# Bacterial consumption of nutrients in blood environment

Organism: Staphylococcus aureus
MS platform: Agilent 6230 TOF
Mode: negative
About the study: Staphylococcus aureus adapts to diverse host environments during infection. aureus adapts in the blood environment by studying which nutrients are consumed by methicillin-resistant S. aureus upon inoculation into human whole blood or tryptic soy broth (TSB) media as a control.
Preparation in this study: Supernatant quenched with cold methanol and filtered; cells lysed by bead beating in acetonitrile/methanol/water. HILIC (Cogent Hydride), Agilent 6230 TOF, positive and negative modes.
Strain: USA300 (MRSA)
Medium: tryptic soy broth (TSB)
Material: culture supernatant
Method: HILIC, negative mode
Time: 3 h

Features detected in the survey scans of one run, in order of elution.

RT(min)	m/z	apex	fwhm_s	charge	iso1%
4.06	476.260	9.3e3	10	-	-
4.06	694.271	8.1e3	109	-	-
4.06	417.211	7.7e3	16	-	-
4.06	460.189	7.0e3	10	-	-
4.06	321.105	7.0e3	8	-	-
4.06	346.148	6.9e3	8	-	-
4.06	291.096	6.3e3	6	-	-
4.08	165.020	2.1e4	54	-	-
4.08	521.192	1.0e4	8	-	-
4.08	232.941	8.1e3	36	-	-
4.08	736.450	6.2e3	21	-	-
4.10	289.134	2.3e4	23	-	-
4.10	415.205	2.2e4	8	-	-
4.10	599.526	2.2e4	50	-	-
4.10	409.205	2.1e4	35	-	-
4.10	305.083	2.0e4	15	-	-
4.10	241.092	1.9e4	7	-	-
4.10	773.245	1.2e4	24	1	45
4.10	496.293	1.2e4	15	-	-
4.10	171.063	7.0e3	18	-	-
4.10	530.245	6.9e3	15	-	-
4.10	438.201	6.6e3	4	-	-
4.11	206.055	5.1e4	20	1	16
4.11	116.927	3.0e4	69	-	-
4.11	287.114	2.4e4	15	-	-
4.11	572.499	1.8e4	50	-	-
4.11	450.143	1.7e4	36	-	-
4.11	243.056	1.5e4	44	-	-
4.11	501.227	1.1e4	38	-	-
4.11	511.132	1.0e4	18	-	-
4.11	359.089	1.0e4	8	-	-
4.11	236.088	9.6e3	10	-	-
4.11	601.527	8.8e3	36	-	-
4.11	536.270	8.3e3	8	-	-
4.11	510.242	7.4e3	10	-	-
4.11	508.247	7.3e3	20	-	-
4.11	795.226	7.0e3	12	-	-
4.11	440.171	7.0e3	16	-	-
4.11	503.248	6.1e3	10	-	-
4.13	294.057	1.6e4	12	-	-
4.13	496.303	1.2e4	31	-	-
4.15	355.091	3.6e4	11	-	-
4.15	384.161	2.4e4	44	-	-
4.15	244.039	9.4e3	13	-	-
4.15	202.042	7.5e3	9	-	-
4.16	292.149	5.0e4	45	-	-
4.16	571.496	4.6e4	50	-	-
4.16	449.248	4.2e4	46	-	-
4.16	488.232	3.5e4	24	-	-
4.16	391.118	3.1e4	24	-	-
4.16	471.274	2.9e4	30	1	31
4.16	471.193	2.7e4	9	-	-
4.16	475.154	2.5e4	18	1	36
4.16	573.495	1.9e4	53	-	-
4.16	413.188	1.6e4	11	-	-
4.16	541.250	1.5e4	43	-	-
4.16	225.016	1.5e4	9	-	-
4.16	473.200	1.4e4	6	-	-
4.16	170.943	1.4e4	61	-	-
4.16	435.118	1.3e4	10	-	-
4.16	493.244	1.2e4	11	-	-
4.16	788.368	1.1e4	14	-	-
4.16	403.178	1.1e4	6	-	-
4.16	94.924	1.1e4	36	-	-
4.16	263.101	1.1e4	11	-	-
4.16	319.114	1.1e4	7	-	-
4.16	487.221	9.9e3	12	-	-
4.16	146.962	9.7e3	36	-	-
4.16	538.222	9.3e3	30	-	-
4.16	600.530	8.9e3	42	-	-
4.16	211.029	8.5e3	16	-	-
4.16	182.034	8.0e3	14	-	-
4.16	515.227	7.5e3	16	-	-
4.16	202.039	7.3e3	9	-	-
4.16	177.064	6.9e3	32	-	-
4.16	608.295	6.8e3	8	-	-
4.16	632.358	6.7e3	5	-	-
4.16	512.260	6.7e3	15	-	-
4.16	737.446	6.4e3	42	-	-
4.16	522.203	6.3e3	8	-	-
4.16	298.170	6.0e3	21	-	-
4.18	112.039	5.1e4	60	-	-
4.18	130.956	3.3e4	61	-	-
4.18	353.152	2.9e4	18	-	-
4.18	392.178	2.6e4	35	-	-
4.18	538.356	2.5e4	36	1	40
4.18	102.956	2.1e4	67	-	-
4.18	374.193	1.9e4	26	-	-
4.18	208.933	1.7e4	59	-	-
4.18	299.103	1.7e4	52	-	-
4.18	391.209	1.7e4	30	-	-
4.18	92.927	1.7e4	37	-	-
4.18	243.133	1.6e4	53	-	-
4.18	402.215	1.5e4	22	-	-
4.18	397.170	1.4e4	50	-	-
4.18	363.178	1.3e4	6	-	-
4.18	311.111	1.3e4	18	-	-
4.18	139.013	1.2e4	16	-	-
4.18	459.227	1.1e4	23	-	-
4.18	308.103	1.1e4	27	-	-
4.18	534.290	9.8e3	26	-	-
4.18	555.246	9.6e3	22	-	-
4.18	311.162	9.6e3	67	-	-
4.18	119.946	9.6e3	35	-	-
4.18	173.053	9.3e3	13	-	-
4.18	219.036	8.9e3	12	-	-
4.18	606.298	7.3e3	41	-	-
4.18	333.145	6.8e3	8	-	-
4.18	542.287	6.8e3	14	-	-
4.18	192.939	6.2e3	7	-	-
4.20	539.248	4.4e4	34	-	-
4.20	408.186	4.0e4	51	-	-
4.20	448.226	3.8e4	14	-	-
4.20	276.015	3.7e4	11	-	-
4.20	437.227	2.8e4	60	-	-
4.20	296.107	2.6e4	55	-	-
4.20	285.085	2.3e4	49	-	-
4.20	263.996	2.3e4	37	-	-
4.20	402.157	2.1e4	40	-	-
4.20	509.246	2.0e4	41	-	-
4.20	477.244	1.8e4	25	-	-
4.20	298.104	1.6e4	45	-	-
4.20	360.176	1.5e4	33	-	-
4.20	427.198	1.3e4	30	-	-
4.20	175.981	1.2e4	67	-	-
4.20	459.317	1.2e4	43	-	-
4.20	369.156	1.1e4	8	-	-
4.20	220.069	1.0e4	32	-	-
4.20	594.288	8.6e3	22	-	-
4.20	346.152	8.4e3	14	-	-
4.20	375.095	7.4e3	10	-	-
4.20	746.406	6.7e3	22	-	-
4.21	485.254	3.2e4	22	-	-
4.21	406.187	2.8e4	13	-	-
4.21	200.046	2.3e4	28	-	-
4.21	812.440	2.2e4	13	1	48
4.21	417.122	2.0e4	8	-	-
4.21	331.161	1.7e4	22	-	-
4.21	586.286	1.5e4	47	-	-
4.21	318.110	1.4e4	31	-	-
4.21	278.131	1.4e4	9	-	-
4.21	275.096	1.3e4	14	-	-
4.21	166.017	1.2e4	13	-	-
4.21	735.449	1.2e4	63	1	54
4.21	320.139	1.2e4	11	-	-
4.21	547.223	1.1e4	11	-	-
4.21	430.231	1.1e4	41	-	-
4.21	300.042	9.6e3	18	-	-
4.21	530.233	9.1e3	13	-	-
4.21	164.013	9.0e3	35	-	-
4.21	210.074	9.0e3	31	-	-
4.21	491.249	8.9e3	27	-	-
4.21	320.055	8.9e3	13	-	-
4.21	498.315	8.1e3	10	-	-
4.21	238.929	6.7e3	20	-	-
4.23	289.128	2.0e4	7	-	-
4.23	446.209	1.9e4	12	-	-
4.23	469.214	1.8e4	40	-	-
4.23	445.195	1.6e4	17	-	-
4.23	383.158	1.3e4	10	-	-
4.23	486.241	1.3e4	6	-	-
4.23	476.261	1.2e4	25	-	-
4.23	427.203	1.2e4	10	-	-
4.23	483.203	1.1e4	21	-	-
4.23	624.302	1.0e4	49	-	-
4.23	347.138	8.2e3	14	-	-
4.23	240.090	6.6e3	19	-	-
4.25	422.185	1.5e4	5	-	-
4.25	239.090	1.5e4	12	-	-
4.25	65.999	1.0e4	60	-	-
4.25	103.001	7.2e3	42	-	-
4.25	264.995	6.1e3	20	-	-
4.26	444.175	2.8e4	30	-	-
4.26	442.193	2.5e4	12	-	-
4.26	471.264	2.3e4	14	-	-
4.26	407.174	1.8e4	24	-	-
4.26	328.191	1.5e4	9	-	-
4.26	310.107	1.4e4	46	-	-
4.26	450.248	1.2e4	28	-	-
4.26	405.194	1.2e4	13	-	-
4.26	166.061	8.1e3	30	-	-
4.26	556.295	7.5e3	11	-	-
4.26	592.289	6.7e3	6	-	-
4.26	564.301	6.7e3	29	-	-
4.26	174.985	6.1e3	31	-	-
4.28	325.106	4.8e4	6	-	-
4.28	508.135	3.5e4	10	-	-
4.28	318.115	1.3e4	7	-	-
4.28	466.141	1.1e4	11	-	-
4.28	441.193	1.1e4	25	-	-
4.28	711.329	9.0e3	24	-	-
4.28	519.233	7.7e3	9	-	-
4.28	863.435	6.8e3	22	-	-
4.30	430.162	1.4e4	18	-	-
4.30	649.512	1.4e4	49	-	-
4.30	431.184	7.5e3	16	-	-
4.31	497.043	1.2e4	15	-	-
4.31	545.227	8.1e3	13	-	-
4.31	505.028	6.6e3	7	-	-
4.33	831.389	2.5e4	13	1	45
4.33	574.328	2.4e4	50	-	-
4.33	716.322	2.3e4	15	1	45
4.33	767.372	2.0e4	18	-	-
4.33	422.193	1.5e4	12	-	-
4.33	695.266	1.1e4	14	-	-
4.33	507.072	9.0e3	13	-	-
4.33	611.242	8.8e3	9	-	-
4.33	581.054	7.7e3	7	-	-
4.33	896.349	7.0e3	6	-	-
4.33	506.271	6.0e3	8	-	-
4.35	571.266	3.0e4	17	-	-
4.35	439.170	9.8e3	9	-	-
4.35	575.321	9.0e3	24	-	-
4.35	128.034	8.5e3	69	-	-
4.35	670.319	7.5e3	17	-	-
4.35	650.515	6.7e3	39	-	-
4.36	579.207	5.0e4	15	-	-
4.36	439.085	4.1e4	14	-	-
4.36	435.044	3.1e4	15	1	20
4.36	178.026	2.5e4	10	-	-
4.36	142.049	2.0e4	10	-	-
4.36	522.183	1.8e4	14	-	-
4.36	635.234	1.4e4	18	-	-
4.36	306.024	1.4e4	13	-	-
4.36	589.226	1.4e4	12	-	-
4.36	572.281	1.1e4	24	-	-
4.36	605.266	1.0e4	14	-	-
4.36	672.312	1.0e4	13	-	-
4.36	503.033	9.4e3	11	-	-
4.36	580.111	9.1e3	9	-	-
4.36	523.175	8.3e3	6	-	-
4.36	556.303	7.5e3	5	-	-
4.36	515.058	7.2e3	10	-	-
4.36	468.202	6.9e3	8	-	-
4.36	676.285	6.8e3	16	-	-
4.36	534.160	6.6e3	7	-	-
4.36	591.077	6.5e3	5	-	-
4.38	445.073	4.0e4	15	1	21
4.38	230.010	3.1e4	36	1	24
4.38	523.090	2.3e4	14	-	-
4.38	459.046	2.2e4	10	-	-
4.38	531.241	2.1e4	30	1	36
4.38	513.061	1.9e4	14	-	-
4.38	164.070	1.8e4	32	-	-
4.38	256.044	1.7e4	9	-	-
4.38	331.174	1.6e4	14	-	-
4.38	317.114	1.5e4	7	-	-
4.38	577.226	1.5e4	17	-	-
4.38	361.105	1.4e4	27	-	-
4.38	895.346	1.3e4	13	-	-
4.38	478.088	1.2e4	14	-	-
4.38	506.191	1.1e4	17	-	-
4.38	700.309	1.0e4	12	-	-
4.38	176.091	8.2e3	25	-	-
4.38	662.288	8.1e3	12	-	-
4.40	587.238	2.2e4	11	-	-
4.40	628.280	1.7e4	13	-	-
4.40	682.337	1.6e4	15	-	-
4.40	319.119	1.5e4	12	-	-
4.40	340.110	1.5e4	14	-	-
4.40	543.246	1.2e4	42	-	-
4.40	621.238	1.1e4	14	-	-
4.40	447.208	1.1e4	14	-	-
4.40	598.284	8.7e3	39	-	-
4.40	768.382	8.6e3	5	-	-
4.40	515.229	8.1e3	23	-	-
4.41	314.204	1.5e4	36	-	-
4.41	318.120	1.2e4	4	-	-
4.43	489.280	4.8e4	6	-	-
4.43	554.238	4.2e4	42	-	-
4.43	289.137	3.6e4	23	-	-
4.43	219.043	1.9e4	13	-	-
4.43	481.243	1.8e4	38	-	-
4.43	255.026	1.4e4	11	-	-
4.43	607.240	1.0e4	15	-	-
4.43	589.313	9.1e3	35	-	-
4.43	226.069	8.2e3	26	-	-
4.43	375.115	6.4e3	7	-	-
4.45	479.258	4.2e4	57	1	31
4.45	604.274	3.7e4	25	-	-
4.45	475.262	3.2e4	44	-	-
4.45	428.191	2.7e4	52	-	-
4.45	488.273	2.2e4	6	-	-
4.45	439.287	1.3e4	30	-	-
4.45	316.046	7.6e3	12	-	-
4.45	629.280	7.5e3	10	-	-
4.46	442.219	4.2e4	13	-	-
4.46	279.100	4.1e4	34	-	-
4.46	507.244	1.4e4	19	1	53
4.46	560.297	9.6e3	10	-	-
4.46	597.286	8.1e3	21	-	-
4.46	643.296	7.5e3	15	-	-
4.46	1021.624	7.5e3	28	-	-
4.48	286.150	4.5e4	8	-	-
4.48	349.096	3.4e4	62	-	-
4.48	235.106	2.9e4	36	-	-
4.48	467.217	2.2e4	44	-	-
4.48	390.172	2.1e4	26	-	-
4.48	287.124	1.9e4	8	-	-
4.48	443.238	1.8e4	25	-	-
4.48	557.261	1.7e4	30	-	-
4.48	513.243	1.7e4	33	-	-
4.48	717.214	1.3e4	16	-	-
4.48	413.178	1.3e4	8	-	-
4.48	555.238	1.3e4	33	-	-
4.48	413.235	1.1e4	25	-	-
4.48	547.230	9.6e3	13	-	-
4.48	486.220	8.4e3	8	-	-
4.48	197.962	8.2e3	27	-	-
4.48	291.092	8.1e3	7	-	-
4.48	238.929	7.3e3	18	-	-
4.48	539.139	6.8e3	11	-	-
4.48	625.296	6.6e3	19	-	-
4.50	208.971	3.1e4	46	-	-
4.50	273.085	2.1e4	38	-	-
4.50	417.209	2.1e4	15	-	-
4.50	407.177	1.7e4	7	-	-
4.50	320.152	1.6e4	21	-	-
4.50	585.272	1.3e4	20	-	-
4.50	456.243	1.3e4	11	-	-
4.50	573.310	1.2e4	38	-	-
4.50	527.078	1.1e4	12	-	-
4.50	318.126	1.1e4	6	-	-
4.50	643.307	8.0e3	13	-	-
4.50	558.275	7.4e3	29	-	-
4.50	739.194	7.0e3	6	-	-
4.50	625.290	6.6e3	8	-	-
4.50	104.953	6.1e3	17	-	-
4.50	569.250	6.1e3	8	-	-
4.51	459.091	2.2e4	11	-	-
4.51	273.140	2.0e4	16	-	-
4.51	395.173	1.9e4	32	-	-
4.51	434.154	1.7e4	43	-	-
4.51	383.165	1.6e4	27	-	-
4.51	511.234	1.5e4	38	-	-
4.51	656.318	1.1e4	28	-	-
4.51	256.072	1.1e4	4	-	-
4.51	363.112	1.0e4	6	-	-
4.51	432.158	1.0e4	16	-	-
4.51	290.127	9.3e3	7	-	-
4.51	618.310	8.8e3	37	-	-
4.51	536.198	7.7e3	12	-	-
4.51	592.289	7.0e3	11	-	-
4.53	499.184	4.9e4	20	1	27
4.53	358.135	4.5e4	13	-	-
4.53	357.133	3.4e4	26	-	-
4.53	593.227	1.8e4	12	-	-
4.53	453.102	1.8e4	13	-	-
4.53	866.359	1.7e4	17	1	55
4.53	436.230	1.7e4	36	-	-
4.53	365.168	1.7e4	4	-	-
4.53	537.108	1.4e4	12	-	-
4.53	413.169	1.2e4	18	-	-
4.53	451.059	1.2e4	13	-	-
4.53	473.061	1.1e4	12	-	-
4.53	483.215	1.0e4	11	-	-
4.53	440.158	9.4e3	8	-	-
4.53	520.257	9.1e3	13	-	-
4.53	461.087	8.8e3	11	-	-
4.53	496.289	8.6e3	8	-	-
4.53	254.111	8.5e3	29	-	-
4.53	611.191	8.3e3	15	-	-
4.53	732.369	6.5e3	10	-	-
4.55	426.177	2.0e4	58	-	-
4.55	449.060	1.9e4	13	-	-
4.55	348.165	1.7e4	17	-	-
4.55	538.341	1.4e4	6	-	-
4.55	272.082	1.2e4	44	-	-
4.55	621.248	9.9e3	12	1	62
4.55	775.217	7.3e3	12	-	-
4.56	888.269	5.1e4	12	1	42
4.56	443.630	1.4e4	13	-	-
4.56	696.354	1.4e4	14	-	-
4.56	248.049	1.1e4	42	-	-
4.56	686.344	8.4e3	7	-	-
4.56	378.918	7.7e3	25	-	-
4.56	697.346	6.7e3	6	-	-
4.58	910.252	3.7e4	12	1	40
4.58	932.233	2.2e4	14	1	50
4.58	642.303	1.8e4	28	-	-
4.58	384.154	1.7e4	8	-	-
4.58	477.246	1.6e4	16	-	-
4.58	713.217	1.5e4	13	-	-
4.58	954.217	1.1e4	13	-	-
4.58	495.222	1.0e4	11	-	-
4.58	258.069	9.3e3	12	-	-
4.58	466.231	8.5e3	11	-	-
4.58	226.072	7.0e3	9	-	-
4.58	482.226	6.8e3	10	-	-
4.58	231.013	6.5e3	8	-	-
4.60	691.239	3.3e4	12	1	33
4.60	488.259	2.3e4	5	-	-
4.60	415.195	1.9e4	30	-	-
4.60	781.398	1.5e4	14	1	52
4.60	520.265	9.9e3	9	-	-
4.60	307.092	9.1e3	12	-	-
4.60	236.093	7.0e3	8	-	-
4.60	262.131	6.3e3	9	-	-
4.60	111.865	6.2e3	8	-	-
4.61	758.249	1.7e4	6	-	-
